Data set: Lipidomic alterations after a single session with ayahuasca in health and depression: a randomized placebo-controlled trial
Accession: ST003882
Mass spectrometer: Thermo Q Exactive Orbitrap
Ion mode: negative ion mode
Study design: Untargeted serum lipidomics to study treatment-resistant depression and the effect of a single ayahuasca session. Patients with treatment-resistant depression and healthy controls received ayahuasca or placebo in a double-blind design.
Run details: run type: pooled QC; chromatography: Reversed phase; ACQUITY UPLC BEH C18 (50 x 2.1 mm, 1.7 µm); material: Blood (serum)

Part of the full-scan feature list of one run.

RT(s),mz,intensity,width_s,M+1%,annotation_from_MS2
208,283.029,2.3e6,31,17,
208,187.010,1.0e6,30,-,
208,318.995,4.9e5,20,20,
209,201.025,2.4e7,34,11,
209,254.949,2.1e6,36,-,
209,238.989,6.9e5,33,-,
209,217.039,6.7e5,78,-,
209,236.992,4.2e6,30,-,
209,364.889,7.3e5,165,-,
210,374.992,2.8e6,39,-,
210,359.015,2.0e6,22,-,
210,216.992,4.8e5,130,-,
211,352.929,5.5e5,221,15,
215,235.953,1.4e6,206,-,
216,286.912,2.3e6,206,-,
216,346.878,4.9e5,144,-,
222,391.908,1.1e6,167,-,
223,208.935,2.1e6,358,-,
228,361.260,6.4e5,6,28,C19H37O6-
233,255.233,2.8e7,8,18,
233,351.221,1.0e6,7,22,
233,337.236,1.0e6,7,19,
235,154.947,5.9e6,54,-,
239,288.909,1.0e6,206,-,
259,281.249,1.7e7,8,18,
259,377.236,7.2e5,7,19,
259,363.252,6.7e5,7,24,
266,154.947,4.8e6,226,-,
292,269.249,1.2e6,7,19,
313,389.291,2.2e6,6,24,
313,695.312,1.3e6,6,36,
326,112.986,1.3e6,13,-,
326,519.279,1.1e6,5,34,
326,489.248,7.3e5,8,34,
326,353.014,6.5e5,4,17,
326,250.981,5.5e5,28,-,
326,540.321,5.0e5,7,40,
327,389.291,8.1e7,6,23,
327,365.246,8.0e6,5,19,
327,441.263,6.7e6,7,31,
327,375.275,1.7e6,6,21,
336,578.346,1.2e6,8,28,
347,283.264,3.0e7,7,19,
347,379.252,1.1e6,7,25,
347,365.267,1.1e6,7,21,
383,554.346,5.6e5,10,31,
422,554.346,4.3e6,11,30,
426,417.322,1.3e6,7,29,C23H45O6-
438,580.362,6.1e5,12,37,C28H55NO9P-
449,417.322,4.9e7,8,25,
449,393.278,4.5e6,7,21,
450,403.306,1.2e6,8,28,
464,209.969,5.7e5,153,-,
483,546.259,2.4e6,58,-,
485,311.295,5.2e5,41,33,
486,112.986,1.6e6,27,-,
487,686.569,5.8e5,24,42,
490,547.261,8.2e5,60,-,
490,520.241,5.7e5,79,-,
491,844.608,7.4e5,53,-,PC 36:2; C44H84NO8P [M+CH3COO]-
493,761.581,1.6e6,33,-,
494,519.240,1.5e6,82,-,
494,521.237,6.9e5,55,-,
494,471.281,6.8e5,59,-,
497,762.585,8.5e5,28,31,
498,468.282,3.8e7,87,29,
498,112.986,2.1e6,20,-,
498,489.247,1.8e6,79,-,
499,491.243,8.2e5,72,-,
502,279.233,6.5e5,60,-,
507,443.247,1.9e6,6,36,
507,479.225,5.4e5,6,42,
509,470.280,2.5e6,80,-,
509,112.986,2.2e6,7,-,
510,437.277,5.5e5,55,-,
510,662.528,5.1e5,14,-,
515,459.328,7.0e5,31,34,
516,683.594,1.2e6,22,46,
520,445.353,1.3e6,6,33,
523,375.293,5.2e5,30,-,
523,465.307,3.0e8,69,34,C23H45O9-
523,441.263,2.8e7,72,27,
523,389.309,1.1e7,63,23,
523,405.286,8.5e6,67,-,
523,519.279,4.2e6,68,30,
523,661.526,1.1e6,28,-,
523,365.266,8.1e5,49,-,
523,690.560,7.6e5,43,-,
523,853.589,7.2e5,46,-,
523,547.313,6.7e5,46,39,
523,670.297,6.1e5,22,-,
523,490.251,5.6e5,77,-,
524,407.282,5.9e5,58,28,
524,531.285,5.3e5,51,-,
524,639.264,5.2e5,43,36,
525,465.273,1.9e6,65,34,
525,479.322,1.2e6,87,-,
525,396.348,7.7e5,6,35,
526,885.550,2.6e6,5,46,
526,592.282,1.6e6,91,-,
527,689.558,1.4e6,40,-,
527,543.229,7.2e5,53,-,
528,543.285,2.5e6,66,-,
528,465.342,2.1e6,69,26,
528,593.277,1.6e6,99,48,
528,539.325,7.4e5,55,-,
528,580.339,6.7e5,5,35,
530,466.282,4.6e5,32,-,
530,861.550,6.8e5,4,34,
530,854.593,4.7e5,46,-,
535,601.309,1.0e6,84,-,
535,544.286,9.9e5,54,-,
535,547.296,5.7e5,9,54,
535,445.258,5.7e5,43,-,
536,451.292,1.9e7,69,29,
536,618.324,6.8e5,84,-,
536,507.478,6.3e5,24,-,
537,465.039,5.5e5,28,39,
538,465.263,6.8e5,36,-,
540,494.341,1.7e6,101,-,
540,406.289,2.1e6,68,-,
540,453.288,1.4e6,64,27,
541,468.308,4.6e6,66,-,
541,591.280,3.4e6,104,-,
541,483.264,8.7e5,59,-,
541,603.251,7.8e5,43,42,
542,615.324,9.3e6,98,-,
543,564.344,1.3e6,5,43,
543,509.354,5.5e5,27,-,
543,465.034,4.6e5,14,-,
546,555.303,2.3e6,101,45,
546,465.335,1.2e6,68,27,
546,469.311,6.5e5,53,-,
548,616.326,4.1e6,100,49,
548,585.331,6.7e5,50,-,
549,493.338,5.3e6,107,-,
549,465.263,4.9e5,19,-,
549,339.327,4.7e5,28,-,
560,496.313,8.8e5,117,-,
561,864.576,6.3e5,29,59,
571,137.027,4.6e5,12,-,
597,618.299,3.4e6,102,39,
597,557.300,4.9e5,23,-,
600,670.574,1.5e6,9,42,
600,643.555,9.2e5,12,-,
600,667.600,3.5e6,15,37,
602,582.377,1.2e6,13,35,LPC 18:0; C26H54NO7P [M+CH3COO]-
604,840.576,1.2e6,31,49,
607,549.525,5.2e5,30,40,
609,669.296,9.4e5,9,46,
609,353.014,6.7e5,67,-,
610,507.354,1.7e7,22,36,C26H51O9-
610,510.329,1.9e6,44,32,
610,317.037,1.5e6,144,23,
610,484.313,4.8e5,27,-,
610,485.306,6.3e5,18,-,
612,483.310,1.4e6,28,-,
615,367.358,7.6e5,13,-,
620,377.058,6.9e5,54,-,
620,187.010,6.6e5,38,-,
621,286.912,1.1e6,58,-,
623,509.359,4.9e5,7,-,
624,997.830,1.1e6,5,66,
624,453.289,7.0e5,37,-,
624,174.955,5.4e5,42,-,
625,310.902,2.1e6,40,-,
625,941.807,8.2e5,7,52,
625,801.264,5.3e5,11,-,
625,968.824,5.1e5,6,81,
625,965.851,1.8e6,6,61,
626,154.947,4.8e6,48,-,
626,591.572,9.9e5,14,-,
627,318.995,8.4e5,51,-,
627,292.946,7.1e5,38,-,
627,232.925,6.2e6,45,-,
627,233.924,1.2e6,38,-,
627,234.922,7.4e5,36,-,
627,465.342,6.6e5,46,-,
627,237.993,5.9e5,35,-,
627,293.891,4.9e5,40,-,
628,452.295,2.3e6,41,-,
628,615.271,7.8e5,22,-,
628,741.298,7.0e5,19,52,
628,765.286,6.8e5,16,57,
628,521.237,5.8e5,29,-,
628,311.902,5.1e5,35,-,
629,517.299,5.7e5,16,-,
629,594.279,5.1e5,27,-,
630,292.892,2.4e6,42,-,
630,543.285,1.3e6,45,42,
630,288.909,6.9e5,23,-,
630,202.987,4.7e6,58,7,
630,468.309,1.8e6,44,16,
630,374.894,1.8e6,39,-,
630,254.961,1.8e6,43,-,
630,270.926,1.0e6,40,-,
630,868.608,9.2e5,32,-,
630,660.346,7.4e5,13,-,
630,143.021,6.6e5,52,-,
630,216.992,6.1e5,73,-,
631,540.321,1.6e7,32,36,
631,523.331,8.9e6,30,38,
631,443.260,6.4e6,45,-,
631,477.326,3.9e6,26,42,
631,314.928,2.2e6,47,-,
631,657.371,1.9e6,19,49,
631,390.313,1.5e6,125,-,
631,284.991,1.3e6,46,-,
631,675.291,7.0e5,27,-,
631,370.869,6.4e5,31,-,
631,483.263,5.3e5,31,-,
631,392.905,5.2e5,30,-,
631,616.271,4.6e5,18,-,
632,537.347,1.1e8,30,42,
632,441.263,1.7e7,49,-,
632,513.302,1.1e7,21,37,
632,451.292,8.6e6,40,-,
632,591.318,2.4e6,24,44,
632,592.282,1.0e6,28,-,
632,633.327,8.1e5,11,46,
632,597.350,7.4e5,23,-,
632,381.374,7.0e5,16,-,
632,490.873,6.5e5,26,-,
632,561.287,5.7e5,33,-,
632,238.989,5.5e5,46,-,
632,276.943,5.0e5,55,-,
632,603.251,4.7e5,25,-,
632,254.949,1.7e6,48,-,
632,330.893,7.6e5,35,-,
632,535.386,5.0e5,27,-,
632,360.977,4.9e5,42,-,
633,127.001,2.8e6,52,-,
633,448.997,5.0e5,25,-,
634,236.992,2.9e6,58,-,
634,519.240,1.2e6,39,-,
634,173.957,8.6e5,46,-,
634,520.282,7.5e5,44,-,
634,451.452,7.0e5,12,-,
634,687.310,6.8e5,28,-,
634,689.558,4.6e5,38,-,
635,406.289,8.4e5,37,-,
635,232.979,7.6e5,45,-,
635,155.947,5.9e5,14,-,
635,390.914,5.0e5,40,-,
635,208.935,1.9e6,46,-,
635,444.263,1.9e6,44,-,
636,442.266,4.6e6,44,-,
636,543.230,5.8e5,23,-,
636,724.288,5.2e5,16,-,
637,565.378,2.4e6,25,43,
637,396.931,1.3e6,43,-,
637,336.910,8.7e5,40,-,
637,216.995,5.2e5,7,-,
637,492.962,5.0e5,40,-,
637,141.023,4.8e5,27,-,
637,414.887,1.0e6,40,23,
637,366.993,9.0e5,39,-,
637,643.555,4.8e5,22,-,
638,274.972,1.5e6,53,-,
638,300.009,1.4e6,96,-,
638,509.352,6.1e5,30,-,
638,869.610,5.2e5,34,-,
639,352.929,2.5e6,52,13,
639,400.999,8.8e5,49,-,
639,434.861,8.2e5,30,-,
639,520.242,4.8e5,33,-,
640,687.364,9.6e6,23,48,
640,627.342,3.5e6,23,48,
640,663.320,3.3e6,22,58,
640,605.480,2.9e6,5,38,
640,519.279,2.3e6,57,-,
640,741.335,1.2e6,16,58,
640,210.932,9.1e5,42,-,
640,666.318,8.3e5,23,-,
640,673.348,7.7e5,27,-,
640,581.434,7.4e5,4,35,
640,358.946,7.0e5,43,-,
640,474.854,5.9e5,39,-,
641,690.338,3.2e6,22,50,
641,465.467,8.4e5,14,-,
642,412.895,8.8e5,43,-,
642,665.317,1.7e6,18,-,
642,250.982,6.0e5,45,-,
643,747.331,1.3e6,25,66,
643,633.619,1.3e6,12,47,
643,395.389,8.6e5,9,-,
643,723.286,6.4e5,18,-,
643,611.365,4.9e5,26,-,
644,394.980,5.4e5,59,-,
644,568.353,4.8e5,23,-,
644,352.948,5.8e5,41,-,
644,494.899,4.7e5,45,-,
646,215.005,2.7e6,61,-,
647,381.009,5.4e6,118,-,
647,219.007,1.1e6,87,-,
647,837.327,5.7e5,16,73,
647,677.536,5.5e5,3,-,
647,336.964,5.4e5,49,-,
647,574.965,5.0e5,50,-,
647,463.012,1.9e6,112,19,
647,434.932,9.2e5,52,-,
647,418.913,8.1e5,35,-,
648,374.992,4.5e6,99,-,
648,456.995,1.9e6,104,-,
648,217.039,9.7e5,104,-,
648,228.040,6.9e5,102,-,
648,218.999,6.4e5,64,-,
649,818.592,5.5e5,36,-,
649,547.313,5.6e5,27,-,
650,223.020,3.7e6,86,-,
650,136.991,1.0e6,118,-,
651,476.984,5.1e5,60,-,
651,382.013,6.6e5,98,-,
652,299.081,1.8e6,107,-,
652,137.028,9.2e5,65,-,
652,623.574,5.2e5,6,-,
653,679.552,7.7e5,4,47,
653,409.405,7.2e5,14,-,
653,239.060,7.0e5,76,-,
654,675.666,1.2e6,11,56,
654,493.499,7.6e5,12,42,
654,683.595,6.6e5,60,-,
655,375.996,5.5e5,59,-,
656,305.023,2.7e6,105,-,
656,507.514,9.5e5,12,36,
656,538.999,7.1e5,106,-,
656,356.975,5.4e5,48,-,
656,199.046,4.8e5,70,-,
658,609.386,1.0e6,18,-,
659,387.026,1.2e6,95,-,
659,351.221,4.9e5,48,-,
659,651.605,1.4e6,6,-,C40H79N2O4-
659,655.552,5.3e5,6,-,
660,423.421,7.4e5,7,-,
660,949.856,6.5e5,7,69,
660,627.560,5.9e5,6,-,
661,437.436,5.5e5,15,-,
661,654.580,5.3e5,5,-,
662,717.713,9.7e5,9,62,
662,652.608,5.5e5,4,-,
662,610.388,5.0e5,19,-,
664,535.546,8.4e5,11,-,
666,379.252,7.5e5,66,-,
667,389.273,1.7e6,5,30,
667,773.598,1.1e6,3,33,
667,549.561,1.0e6,9,39,
668,853.591,1.2e7,14,64,
668,856.561,3.8e6,14,66,
668,833.545,7.3e5,10,-,
668,749.553,7.0e5,5,72,
668,913.557,7.0e5,12,67,
668,839.575,5.6e5,11,-,
669,1039.529,5.9e5,13,86,
669,759.760,7.9e5,9,61,
670,451.452,6.3e5,12,-,
671,793.567,1.7e6,16,61,
671,907.562,1.1e6,14,70,
671,829.546,5.2e6,14,58,
671,855.593,3.8e6,15,-,
671,858.566,1.4e6,11,39,
671,875.573,7.0e5,13,-,
671,987.598,5.4e5,14,-,
672,935.594,9.2e5,15,93,
672,981.562,6.0e5,13,-,
673,577.593,9.4e5,8,-,
673,979.561,5.3e5,14,67,
675,701.595,6.2e5,15,-,
675,858.618,6.0e5,12,-,
676,775.613,7.3e7,18,62,
676,778.588,1.7e7,19,59,
676,751.569,1.0e7,18,63,
676,925.630,5.1e6,17,-,
676,927.632,2.3e6,13,-,
676,901.586,2.1e6,13,-,
676,715.586,1.7e6,17,56,
676,928.599,1.5e6,16,81,
676,830.587,1.2e6,14,-,
676,985.597,1.1e6,15,65,
676,591.608,1.1e6,6,28,
676,866.610,8.1e5,13,76,
676,896.640,7.4e5,7,-,
676,801.807,7.0e5,9,56,
676,876.576,4.8e5,16,-,
676,761.598,2.3e6,18,-,
676,763.600,6.9e5,17,-,
676,545.015,6.6e5,101,-,
676,841.590,6.2e5,17,63,
676,961.552,5.6e5,8,79,
676,850.633,5.3e5,13,-,
676,873.586,4.7e5,9,51,
677,197.049,1.2e7,140,-,
678,747.582,5.1e5,15,-,
678,980.605,5.0e5,13,-,
678,926.632,3.7e6,16,-,
678,762.599,1.5e6,19,-,
678,902.588,1.4e6,16,86,
678,895.638,1.0e6,11,-,
678,755.569,9.0e5,14,34,
678,619.640,8.6e5,7,35,
678,799.553,5.4e5,19,-,
